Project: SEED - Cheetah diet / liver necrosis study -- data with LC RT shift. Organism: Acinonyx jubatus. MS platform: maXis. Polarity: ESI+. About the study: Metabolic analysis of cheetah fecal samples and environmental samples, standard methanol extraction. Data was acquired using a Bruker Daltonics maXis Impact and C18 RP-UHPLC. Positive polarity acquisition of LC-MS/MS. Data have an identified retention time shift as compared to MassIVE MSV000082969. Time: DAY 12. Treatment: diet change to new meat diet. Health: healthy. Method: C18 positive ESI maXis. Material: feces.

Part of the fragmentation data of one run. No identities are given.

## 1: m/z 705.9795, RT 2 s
<pre>
582.0170 [5]
602.0250 [25]
603.0441 [5]
644.0103 [100]
645.0204 [7]
685.9631 [6]
705.9846 [51]
</pre>

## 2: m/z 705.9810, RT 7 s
<pre>
84.0829 [4]
84.9608 [9]
562.0269 [4]
582.0167 [11]
602.0258 [20]
622.0266 [4]
644.0117 [100]
645.0222 [8]
685.9702 [8]
705.9792 [44]
</pre>

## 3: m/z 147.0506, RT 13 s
<pre>
68.9836 [12]
69.9844 [4]
84.0812 [22]
84.9602 [100]
85.9630 [6]
86.0976 [4]
86.9931 [12]
87.9932 [4]
88.9525 [8]
102.9715 [8]
105.0030 [5]
</pre>

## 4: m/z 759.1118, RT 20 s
<pre>
121.0646 [27]
138.0915 [15]
540.0063 [4]
622.0294 [100]
623.0294 [14]
624.0325 [3]
</pre>

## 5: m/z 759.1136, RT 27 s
<pre>
121.0648 [34]
138.0910 [14]
622.0282 [100]
623.0317 [15]
</pre>

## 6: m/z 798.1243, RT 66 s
<pre>
132.0821 [3]
160.0759 [100]
161.0790 [13]
177.1027 [86]
178.1048 [10]
210.0507 [8]
622.0356 [4]
</pre>

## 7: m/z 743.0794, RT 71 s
<pre>
122.0576 [15]
210.0489 [11]
602.0167 [7]
622.0276 [5]
644.0114 [100]
644.7980 [4]
645.0146 [18]
</pre>

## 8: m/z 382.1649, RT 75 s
<pre>
84.9620 [5]
138.0222 [4]
156.0341 [10]
184.0278 [100]
185.0317 [4]
202.0389 [84]
203.0397 [8]
220.0492 [26]
283.0974 [12]
284.0987 [4]
301.1074 [3]
</pre>

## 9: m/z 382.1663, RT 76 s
<pre>
84.9612 [6]
138.0207 [7]
156.0343 [8]
174.0442 [8]
184.0278 [94]
185.0294 [8]
192.0519 [5]
202.0386 [100]
203.0431 [9]
220.0488 [38]
221.0482 [4]
283.0988 [14]
301.1045 [7]
</pre>

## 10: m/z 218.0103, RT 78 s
<pre>
84.9597 [4]
118.9440 [4]
122.0580 [100]
123.0625 [4]
130.0638 [4]
137.0614 [16]
138.0204 [5]
146.0640 [9]
156.0102 [15]
156.0321 [15]
172.0045 [5]
174.0219 [3]
174.0428 [7]
192.0552 [8]
</pre>

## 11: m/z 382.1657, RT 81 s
<pre>
84.9607 [9]
138.0221 [5]
156.0336 [14]
174.0443 [8]
184.0284 [85]
185.0320 [6]
192.0520 [3]
202.0383 [100]
203.0438 [5]
220.0501 [35]
283.0959 [21]
</pre>

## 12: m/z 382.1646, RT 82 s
<pre>
84.9598 [6]
138.0240 [6]
156.0332 [16]
174.0451 [9]
184.0279 [95]
185.0317 [9]
202.0385 [100]
203.0451 [8]
220.0494 [34]
255.1023 [3]
283.0969 [12]
301.1065 [6]
</pre>

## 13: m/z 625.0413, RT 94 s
<pre>
477.9901 [4]
540.0060 [11]
558.0154 [4]
622.0289 [100]
623.0319 [17]
</pre>

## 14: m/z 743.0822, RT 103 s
<pre>
105.0709 [19]
122.0583 [14]
122.0964 [15]
622.0316 [100]
623.0287 [15]
644.0122 [74]
645.0193 [15]
705.9736 [5]
</pre>

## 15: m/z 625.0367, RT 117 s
<pre>
477.9886 [4]
540.0063 [11]
558.0170 [4]
622.0292 [100]
623.0314 [18]
</pre>

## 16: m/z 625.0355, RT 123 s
<pre>
477.9890 [4]
540.0069 [12]
558.0167 [4]
622.0289 [100]
623.0312 [17]
</pre>

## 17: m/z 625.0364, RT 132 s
<pre>
477.9902 [5]
540.0060 [12]
558.0174 [4]
622.0281 [100]
623.0308 [18]
</pre>

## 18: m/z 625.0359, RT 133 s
<pre>
477.9905 [5]
540.0068 [12]
558.0153 [4]
622.0289 [100]
623.0311 [17]
</pre>

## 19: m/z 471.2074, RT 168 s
<pre>
132.0650 [8]
161.0706 [5]
173.0935 [5]
181.0966 [5]
189.0891 [5]
195.0758 [69]
196.0807 [8]
223.0709 [100]
224.0760 [21]
232.1414 [5]
237.1242 [6]
294.1462 [5]
322.1427 [9]
</pre>

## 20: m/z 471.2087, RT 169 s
<pre>
86.0617 [5]
120.0433 [3]
122.0597 [4]
132.0660 [15]
167.0811 [4]
173.0906 [4]
186.1214 [4]
195.0769 [48]
196.0812 [11]
223.0720 [100]
224.0740 [13]
232.1440 [6]
237.0868 [4]
237.1221 [4]
255.0709 [4]
294.1526 [5]
322.1408 [6]
394.1788 [3]
</pre>

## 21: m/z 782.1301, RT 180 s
<pre>
144.0809 [100]
145.0844 [11]
161.1068 [19]
162.1109 [3]
622.0273 [19]
</pre>

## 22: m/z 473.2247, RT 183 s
<pre>
116.0704 [16]
195.0766 [65]
196.0804 [8]
213.0875 [5]
223.0715 [100]
224.0750 [14]
232.1436 [4]
294.1440 [10]
295.1465 [3]
322.1395 [7]
</pre>

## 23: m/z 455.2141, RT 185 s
<pre>
116.0711 [14]
132.0659 [3]
149.0697 [4]
167.0842 [4]
195.0771 [96]
196.0802 [11]
213.0859 [4]
223.0712 [100]
224.0740 [14]
232.1445 [4]
237.1221 [4]
294.1435 [6]
322.1368 [4]
</pre>

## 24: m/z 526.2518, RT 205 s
<pre>
70.0655 [4]
72.0825 [4]
116.0707 [20]
120.0438 [5]
173.0944 [4]
177.0652 [5]
217.1193 [4]
237.0881 [16]
266.1137 [42]
267.1168 [5]
294.1085 [100]
295.1119 [24]
314.1705 [9]
347.1727 [6]
365.1830 [35]
366.1827 [7]
393.1774 [12]
508.2403 [4]
</pre>

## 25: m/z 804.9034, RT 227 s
<pre>
155.0826 [58]
173.0928 [72]
233.1660 [66]
257.1254 [56]
318.1812 [100]
328.1614 [99]
404.1944 [49]
447.2368 [60]
472.2554 [48]
475.2295 [49]
489.2812 [66]
517.2771 [92]
546.2883 [67]
560.3146 [53]
570.2977 [46]
588.3110 [100]
689.3631 [66]
788.4388 [45]
</pre>

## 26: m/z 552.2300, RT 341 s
<pre>
120.0799 [13]
166.0863 [22]
335.2346 [27]
353.2476 [12]
395.2276 [65]
396.2253 [14]
413.2364 [89]
414.2416 [17]
431.2484 [38]
432.2525 [21]
449.2568 [11]
493.1946 [76]
494.1973 [23]
511.2048 [100]
512.2075 [25]
529.2134 [80]
530.2173 [23]
547.2267 [19]
</pre>

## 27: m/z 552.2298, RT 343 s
<pre>
120.0808 [20]
166.0883 [22]
180.1034 [12]
335.2374 [33]
353.2494 [13]
395.2245 [64]
413.2363 [100]
414.2425 [23]
431.2483 [45]
432.2591 [14]
493.1918 [66]
494.1976 [25]
500.3225 [12]
511.2038 [90]
512.2031 [22]
529.2149 [65]
530.2145 [17]
547.2300 [19]
</pre>

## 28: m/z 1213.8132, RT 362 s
<pre>
429.2393 [3]
435.2491 [19]
436.2515 [4]
819.5084 [100]
820.5115 [87]
821.5172 [30]
822.5200 [8]
823.5056 [4]
825.5243 [15]
826.5281 [6]
837.5198 [4]
838.5235 [4]
1210.7872 [3]
</pre>

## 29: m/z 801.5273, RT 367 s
<pre>
411.2508 [100]
412.2541 [27]
413.2648 [19]
414.2697 [5]
</pre>

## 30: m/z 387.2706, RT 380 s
<pre>
145.1026 [11]
147.1176 [5]
149.1328 [6]
309.2557 [6]
387.2727 [100]
</pre>

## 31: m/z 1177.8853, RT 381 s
<pre>
339.2688 [11]
357.2796 [100]
358.2827 [44]
359.2857 [6]
375.2896 [30]
376.2931 [8]
393.3000 [3]
767.5822 [5]
785.5926 [23]
786.5962 [13]
787.6000 [3]
</pre>

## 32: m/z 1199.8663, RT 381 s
<pre>
415.2826 [100]
416.2860 [27]
417.2895 [4]
433.2932 [13]
434.2967 [3]
807.5750 [19]
808.5782 [10]
</pre>

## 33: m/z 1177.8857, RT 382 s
<pre>
339.2690 [10]
357.2798 [100]
358.2828 [40]
359.2859 [5]
375.2898 [27]
376.2933 [7]
767.5826 [4]
785.5928 [19]
786.5964 [10]
</pre>

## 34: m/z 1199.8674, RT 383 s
<pre>
413.2669 [25]
414.2702 [7]
415.2825 [100]
416.2863 [26]
417.2895 [4]
433.2933 [13]
434.2970 [3]
807.5751 [17]
808.5790 [9]
</pre>

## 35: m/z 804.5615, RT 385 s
<pre>
357.2790 [8]
410.2585 [3]
413.2665 [100]
414.2702 [25]
415.2810 [24]
416.2851 [4]
433.2928 [3]
</pre>

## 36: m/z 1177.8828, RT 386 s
<pre>
339.2675 [7]
355.2612 [5]
357.2788 [100]
358.2825 [26]
359.2820 [3]
373.2735 [4]
375.2908 [15]
376.2934 [4]
785.5944 [8]
786.5923 [5]
</pre>

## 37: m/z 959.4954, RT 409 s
<pre>
109.0300 [4]
959.4996 [100]
</pre>

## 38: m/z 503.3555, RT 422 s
<pre>
402.1907 [4]
443.2442 [3]
447.2445 [3]
501.3570 [68]
503.3550 [100]
</pre>

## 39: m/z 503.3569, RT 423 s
<pre>
443.2494 [6]
447.2428 [4]
501.3565 [79]
503.3550 [100]
</pre>

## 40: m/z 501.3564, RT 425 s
<pre>
499.3839 [3]
501.3544 [100]
</pre>

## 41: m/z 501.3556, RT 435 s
<pre>
397.2379 [27]
398.2423 [5]
415.2557 [80]
416.2549 [19]
433.2642 [89]
434.2639 [23]
435.2695 [10]
451.2725 [100]
452.2746 [29]
499.3406 [84]
501.3525 [59]
</pre>

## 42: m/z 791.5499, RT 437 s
<pre>
301.1406 [4]
397.2393 [8]
399.3285 [5]
415.2551 [42]
416.2547 [16]
417.2645 [5]
421.2739 [6]
433.2628 [65]
434.2642 [18]
435.2684 [9]
451.2705 [100]
452.2774 [24]
453.2805 [5]
455.2700 [6]
791.5465 [52]
</pre>

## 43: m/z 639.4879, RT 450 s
<pre>
321.2093 [26]
322.2145 [6]
323.2548 [3]
339.2211 [93]
340.2231 [17]
341.2171 [3]
357.2315 [100]
358.2357 [21]
359.2379 [4]
375.2417 [44]
376.2485 [5]
639.4906 [22]
</pre>

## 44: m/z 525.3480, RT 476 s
<pre>
525.3506 [100]
</pre>

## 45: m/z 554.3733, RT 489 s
<pre>
339.2820 [5]
554.3727 [100]
</pre>

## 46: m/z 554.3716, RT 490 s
<pre>
331.2053 [3]
554.3729 [100]
</pre>

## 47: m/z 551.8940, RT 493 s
<pre>
184.8895 [100]
</pre>

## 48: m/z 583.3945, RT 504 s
<pre>
117.0950 [3]
157.1004 [2]
233.1741 [2]
558.0113 [2]
583.3929 [100]
</pre>

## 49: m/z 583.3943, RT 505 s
<pre>
447.2886 [3]
505.3375 [2]
558.0178 [2]
583.3943 [100]
</pre>

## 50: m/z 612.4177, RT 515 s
<pre>
80.9509 [4]
612.4142 [100]
</pre>

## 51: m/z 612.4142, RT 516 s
<pre>
497.8731 [2]
612.4135 [100]
</pre>

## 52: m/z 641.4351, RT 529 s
<pre>
121.0126 [6]
137.0112 [6]
153.0060 [2]
155.0211 [2]
171.0171 [4]
389.2571 [3]
391.3078 [3]
447.2870 [2]
505.3372 [2]
641.4357 [100]
</pre>

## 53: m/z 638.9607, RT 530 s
<pre>
137.0113 [100]
171.0133 [58]
</pre>

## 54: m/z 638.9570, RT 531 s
<pre>
121.0127 [100]
139.0268 [48]
391.3009 [88]
</pre>

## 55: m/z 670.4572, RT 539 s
<pre>
121.0137 [7]
370.8151 [3]
644.5876 [4]
670.4559 [100]
</pre>

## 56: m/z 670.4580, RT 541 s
<pre>
121.0155 [3]
171.0162 [2]
331.2107 [3]
334.7925 [3]
370.8141 [2]
670.4579 [100]
</pre>

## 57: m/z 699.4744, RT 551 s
<pre>
699.4761 [100]
</pre>

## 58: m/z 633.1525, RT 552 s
<pre>
223.0643 [5]
225.0427 [3]
226.0383 [2]
267.0012 [2]
281.0542 [3]
282.0462 [2]
283.0549 [3]
285.0122 [3]
287.0152 [2]
355.0702 [6]
356.0720 [5]
357.0664 [9]
358.0641 [5]
361.0259 [3]
371.1013 [3]
431.0940 [2]
633.1506 [100]
</pre>

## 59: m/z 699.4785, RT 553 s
<pre>
137.0111 [3]
699.4762 [100]
</pre>

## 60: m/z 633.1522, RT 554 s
<pre>
223.0619 [6]
224.0659 [2]
225.0440 [3]
283.0509 [3]
285.0097 [4]
287.0094 [3]
299.0631 [5]
300.0580 [3]
343.0166 [3]
355.0714 [6]
356.0712 [5]
357.0706 [7]
358.0729 [4]
359.0598 [2]
360.0319 [2]
361.0363 [2]
374.0938 [2]
633.1502 [100]
</pre>

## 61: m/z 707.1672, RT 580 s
<pre>
355.0736 [5]
356.0686 [7]
357.0646 [7]
358.0714 [6]
371.1058 [7]
431.0854 [6]
707.1694 [100]
</pre>

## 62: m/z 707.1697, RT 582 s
<pre>
223.0620 [3]
282.0521 [2]
284.8150 [2]
285.0113 [3]
287.0088 [2]
299.0588 [3]
301.0625 [2]
355.0705 [4]
356.0720 [7]
357.0679 [10]
358.0661 [2]
359.0306 [3]
360.0298 [4]
361.0262 [2]
371.0964 [2]
373.1002 [2]
431.0866 [3]
707.1697 [100]
</pre>

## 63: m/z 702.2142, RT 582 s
<pre>
167.0569 [10]
223.0635 [53]
224.0650 [17]
225.0415 [13]
267.0014 [21]
281.0501 [25]
285.0104 [23]
297.0875 [13]
299.0628 [49]
341.0153 [20]
355.0697 [100]
356.0751 [36]
357.0701 [20]
359.0276 [54]
360.0345 [16]
371.1028 [22]
372.0999 [11]
429.0854 [27]
</pre>

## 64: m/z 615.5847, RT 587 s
<pre>
190.9056 [5]
615.5812 [100]
</pre>

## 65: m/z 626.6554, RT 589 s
<pre>
247.9296 [3]
351.9579 [3]
415.9788 [3]
476.9897 [5]
477.9920 [6]
478.9952 [4]
479.9969 [5]
540.0052 [3]
541.0110 [18]
542.0131 [7]
559.0195 [5]
622.0320 [7]
623.0322 [100]
624.0367 [69]
625.0361 [12]
</pre>

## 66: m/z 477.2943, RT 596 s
<pre>
91.0566 [4]
147.1158 [9]
171.0150 [6]
177.0125 [3]
251.0450 [3]
253.0424 [100]
254.0469 [17]
271.0561 [7]
307.1084 [5]
309.1055 [36]
310.1064 [5]
327.1132 [4]
365.1686 [25]
366.1718 [3]
461.2589 [4]
</pre>

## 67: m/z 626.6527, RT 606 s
<pre>
190.9013 [6]
332.9520 [4]
394.9764 [3]
395.9587 [4]
456.9823 [4]
477.0014 [3]
477.9920 [4]
478.9984 [3]
540.0083 [5]
541.0107 [17]
542.0149 [10]
559.0209 [4]
560.0181 [3]
622.0289 [6]
623.0331 [100]
623.9560 [4]
624.0359 [69]
625.0363 [9]
</pre>

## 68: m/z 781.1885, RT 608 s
<pre>
149.0427 [3]
223.0619 [7]
281.0510 [4]
282.0530 [4]
285.0108 [4]
287.0104 [4]
297.0835 [3]
299.0696 [5]
301.0605 [4]
355.0676 [8]
356.0722 [6]
357.0670 [11]
359.0266 [5]
360.0266 [4]
361.0238 [4]
371.0997 [8]
373.0963 [6]
781.1885 [100]
</pre>

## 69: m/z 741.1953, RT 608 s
<pre>
147.0656 [19]
149.0458 [35]
167.0560 [29]
221.0828 [20]
225.0445 [19]
239.0962 [21]
281.0514 [63]
283.0480 [17]
299.0614 [100]
300.0627 [21]
301.0617 [15]
341.0171 [25]
355.0720 [24]
359.0295 [68]
360.0297 [22]
415.0406 [23]
416.0382 [16]
429.0877 [14]
</pre>

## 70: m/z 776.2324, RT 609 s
<pre>
223.0653 [35]
224.0656 [10]
225.0410 [11]
267.0000 [11]
281.0510 [24]
285.0109 [17]
299.0623 [52]
300.0620 [12]
341.0172 [19]
355.0712 [100]
356.0722 [43]
357.0681 [29]
359.0279 [44]
360.0286 [11]
371.1014 [33]
372.1008 [14]
429.0866 [24]
430.0885 [11]
</pre>

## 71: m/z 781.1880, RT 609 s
<pre>
223.0636 [5]
224.0649 [4]
225.0434 [6]
282.0513 [5]
299.0667 [7]
300.0619 [6]
301.0574 [5]
341.0212 [5]
355.0708 [15]
356.0723 [14]
357.0680 [19]
358.0724 [5]
359.0252 [7]
361.0288 [8]
371.0985 [5]
373.0981 [7]
431.0945 [4]
781.1874 [100]
</pre>

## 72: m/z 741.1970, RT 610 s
<pre>
147.0650 [24]
149.0460 [31]
167.0550 [16]
221.0845 [19]
225.0424 [26]
239.0963 [15]
281.0506 [45]
282.0482 [20]
299.0626 [100]
300.0619 [24]
341.0191 [28]
342.0197 [12]
344.9779 [14]
355.0683 [20]
359.0297 [50]
360.0294 [12]
361.0275 [16]
415.0358 [43]
</pre>

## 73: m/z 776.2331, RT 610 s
<pre>
223.0638 [36]
225.0426 [13]
266.9996 [15]
281.0486 [18]
285.0110 [30]
297.0832 [10]
299.0627 [49]
341.0170 [11]
355.0716 [100]
356.0703 [36]
357.0690 [26]
359.0285 [31]
360.0308 [11]
371.1039 [29]
372.1030 [16]
373.0934 [10]
429.0885 [27]
430.0913 [16]
</pre>

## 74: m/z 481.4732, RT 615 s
<pre>
198.1843 [12]
225.2264 [5]
226.2172 [83]
227.2273 [6]
243.2440 [8]
254.2447 [11]
281.2993 [19]
282.2809 [100]
283.2845 [16]
299.3044 [16]
310.3085 [20]
311.3144 [6]
</pre>
